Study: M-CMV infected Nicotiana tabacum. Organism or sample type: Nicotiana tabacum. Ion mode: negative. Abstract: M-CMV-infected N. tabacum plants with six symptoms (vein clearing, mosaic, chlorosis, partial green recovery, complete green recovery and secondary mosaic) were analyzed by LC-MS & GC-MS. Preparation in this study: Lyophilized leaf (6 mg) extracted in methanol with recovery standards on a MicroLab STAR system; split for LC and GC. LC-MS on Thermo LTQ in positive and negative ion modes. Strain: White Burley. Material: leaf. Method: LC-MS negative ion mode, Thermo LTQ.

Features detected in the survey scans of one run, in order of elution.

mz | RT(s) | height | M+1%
404.5 | 37 | 2.4e3 | -
427.2 | 37 | 2.3e3 | -
711.7 | 38 | 4.8e3 | -
204.1 | 38 | 4.1e3 | -
317.2 | 38 | 3.8e3 | -
422.9 | 38 | 3.4e3 | -
291.0 | 38 | 3.3e3 | -
294.1 | 38 | 3.3e3 | -
399.0 | 38 | 3.0e3 | -
506.9 | 38 | 3.0e3 | -
748.8 | 38 | 3.0e3 | -
846.7 | 38 | 3.0e3 | -
508.9 | 38 | 2.7e3 | -
350.1 | 38 | 2.6e3 | -
206.1 | 38 | 2.6e3 | -
489.9 | 38 | 2.6e3 | -
480.0 | 38 | 2.5e3 | -
562.8 | 38 | 2.5e3 | -
302.9 | 38 | 2.5e3 | -
168.9 | 38 | 2.5e3 | -
519.0 | 38 | 2.4e3 | -
200.0 | 38 | 2.4e3 | -
139.0 | 38 | 2.3e3 | -
484.9 | 38 | 2.3e3 | -
554.0 | 38 | 2.2e3 | -
619.0 | 38 | 2.1e3 | -
728.9 | 38 | 2.1e3 | -
113.1 | 38 | 2.1e3 | -
521.8 | 38 | 2.1e3 | -
494.2 | 38 | 2.0e3 | -
496.0 | 38 | 2.0e3 | -
314.9 | 38 | 1.9e3 | -
459.0 | 38 | 1.9e3 | -
552.1 | 38 | 1.7e3 | -
690.8 | 38 | 1.7e3 | -
616.9 | 38 | 1.6e3 | -
155.0 | 38 | 1.5e3 | -
120.0 | 38 | 4.2e3 | -
212.1 | 38 | 3.9e3 | -
312.9 | 38 | 3.5e3 | -
450.9 | 38 | 3.3e3 | -
576.8 | 38 | 3.2e3 | -
522.9 | 38 | 2.9e3 | -
600.1 | 38 | 2.7e3 | -
578.9 | 38 | 2.5e3 | -
311.9 | 38 | 2.4e3 | -
552.9 | 38 | 2.3e3 | -
614.9 | 38 | 2.3e3 | -
473.9 | 38 | 2.3e3 | -
571.8 | 38 | 2.3e3 | -
692.9 | 38 | 2.3e3 | -
205.1 | 38 | 2.3e3 | -
258.0 | 38 | 2.2e3 | -
413.9 | 38 | 2.1e3 | -
721.8 | 38 | 2.1e3 | -
615.8 | 38 | 2.1e3 | -
862.7 | 38 | 2.0e3 | -
178.1 | 38 | 2.0e3 | -
342.1 | 38 | 1.9e3 | -
823.6 | 38 | 1.9e3 | -
609.8 | 38 | 1.8e3 | -
330.1 | 38 | 1.8e3 | -
613.8 | 38 | 1.8e3 | -
717.1 | 38 | 1.8e3 | -
648.8 | 38 | 1.8e3 | -
585.0 | 38 | 1.5e3 | -
294.9 | 38 | 1.4e3 | -
559.9 | 38 | 1.3e3 | -
541.8 | 39 | 4.8e3 | 52
539.8 | 39 | 4.8e3 | -
475.8 | 39 | 3.8e3 | -
463.1 | 39 | 3.7e3 | -
762.9 | 39 | 3.4e3 | -
842.5 | 39 | 3.4e3 | 65
650.7 | 39 | 3.4e3 | -
462.0 | 39 | 3.4e3 | -
320.0 | 39 | 3.2e3 | -
715.7 | 39 | 3.1e3 | -
801.7 | 39 | 3.0e3 | -
878.5 | 39 | 3.0e3 | -
782.7 | 39 | 2.9e3 | -
844.8 | 39 | 2.7e3 | -
744.6 | 39 | 2.7e3 | -
809.6 | 39 | 2.7e3 | -
586.9 | 39 | 2.6e3 | -
536.0 | 39 | 2.5e3 | -
564.9 | 39 | 2.4e3 | -
852.6 | 39 | 2.4e3 | 66
848.6 | 39 | 2.4e3 | -
546.7 | 39 | 2.3e3 | -
757.8 | 39 | 2.3e3 | -
574.9 | 39 | 2.3e3 | -
572.9 | 39 | 2.2e3 | -
955.0 | 39 | 2.1e3 | 80
560.9 | 39 | 2.1e3 | -
785.7 | 39 | 2.0e3 | -
821.5 | 39 | 2.0e3 | -
947.6 | 39 | 1.9e3 | -
738.7 | 39 | 1.9e3 | -
870.5 | 39 | 1.8e3 | -
689.7 | 39 | 1.7e3 | -
483.8 | 39 | 1.7e3 | -
658.7 | 39 | 1.5e3 | -
130.0 | 39 | 4.8e3 | -
300.9 | 39 | 4.5e3 | -
299.9 | 39 | 4.0e3 | -
807.8 | 39 | 4.0e3 | 66
740.6 | 39 | 3.9e3 | -
669.8 | 39 | 3.6e3 | -
706.6 | 39 | 3.4e3 | -
638.7 | 39 | 3.4e3 | -
538.8 | 39 | 3.4e3 | -
436.6 | 39 | 3.3e3 | -
713.6 | 39 | 3.1e3 | 69
871.4 | 39 | 3.1e3 | -
771.8 | 39 | 2.9e3 | 71
734.8 | 39 | 2.8e3 | -
574.0 | 39 | 2.6e3 | -
499.6 | 39 | 2.6e3 | -
537.9 | 39 | 2.6e3 | -
600.9 | 39 | 2.5e3 | -
698.8 | 39 | 2.1e3 | -
588.1 | 39 | 2.1e3 | -
536.7 | 39 | 1.8e3 | -
644.8 | 39 | 1.8e3 | -
827.6 | 39 | 1.7e3 | -
484.7 | 39 | 1.6e3 | -
618.0 | 39 | 1.5e3 | -
989.3 | 39 | 1.3e3 | -
805.4 | 39 | 4.3e3 | -
970.2 | 39 | 3.6e3 | -
767.6 | 39 | 3.6e3 | -
972.4 | 39 | 3.5e3 | -
548.9 | 39 | 3.1e3 | -
990.5 | 39 | 2.9e3 | -
302.0 | 39 | 2.3e3 | -
840.6 | 39 | 2.3e3 | -
460.0 | 39 | 2.3e3 | -
704.0 | 39 | 2.1e3 | -
685.5 | 39 | 1.9e3 | -
726.7 | 39 | 1.4e3 | -
930.7 | 39 | 1.2e3 | -
485.8 | 40 | 4.8e3 | -
384.0 | 40 | 3.9e3 | -
486.8 | 40 | 3.9e3 | -
512.0 | 40 | 3.6e3 | -
425.0 | 40 | 3.4e3 | -
789.7 | 40 | 3.1e3 | -
773.8 | 40 | 3.1e3 | -
751.7 | 40 | 3.0e3 | 75
218.1 | 40 | 3.0e3 | -
857.4 | 40 | 3.0e3 | -
377.0 | 40 | 2.8e3 | -
957.3 | 40 | 2.7e3 | -
940.5 | 40 | 2.7e3 | -
774.9 | 40 | 2.5e3 | -
750.8 | 40 | 2.5e3 | -
829.6 | 40 | 2.4e3 | -
834.8 | 40 | 2.4e3 | -
873.5 | 40 | 2.3e3 | 49
759.0 | 40 | 2.3e3 | -
787.8 | 40 | 2.2e3 | -
727.8 | 40 | 2.2e3 | -
882.8 | 40 | 2.1e3 | -
470.0 | 40 | 2.1e3 | -
756.8 | 40 | 1.9e3 | -
750.0 | 40 | 1.9e3 | -
930.0 | 40 | 1.9e3 | -
718.7 | 40 | 1.9e3 | -
719.8 | 40 | 1.8e3 | -
647.8 | 40 | 1.8e3 | -
732.2 | 40 | 1.7e3 | -
783.7 | 40 | 1.6e3 | -
898.6 | 40 | 1.5e3 | -
934.1 | 40 | 1.5e3 | -
694.2 | 40 | 1.5e3 | -
859.6 | 40 | 1.1e3 | -
634.8 | 40 | 4.9e3 | -
448.0 | 40 | 4.1e3 | -
304.0 | 40 | 3.7e3 | -
386.0 | 40 | 3.7e3 | -
280.0 | 40 | 3.6e3 | -
331.0 | 40 | 3.5e3 | -
447.0 | 40 | 3.3e3 | -
323.1 | 40 | 3.3e3 | -
594.9 | 40 | 3.2e3 | -
900.0 | 40 | 3.1e3 | -
839.1 | 40 | 2.8e3 | -
974.3 | 40 | 2.6e3 | -
532.9 | 40 | 2.4e3 | -
971.8 | 40 | 2.4e3 | -
791.6 | 40 | 2.4e3 | -
890.2 | 40 | 2.3e3 | -
866.8 | 40 | 2.3e3 | -
994.4 | 40 | 2.3e3 | -
621.0 | 40 | 2.3e3 | -
289.0 | 40 | 2.3e3 | -
416.9 | 40 | 2.3e3 | -
638.0 | 40 | 2.2e3 | -
696.6 | 40 | 2.2e3 | -
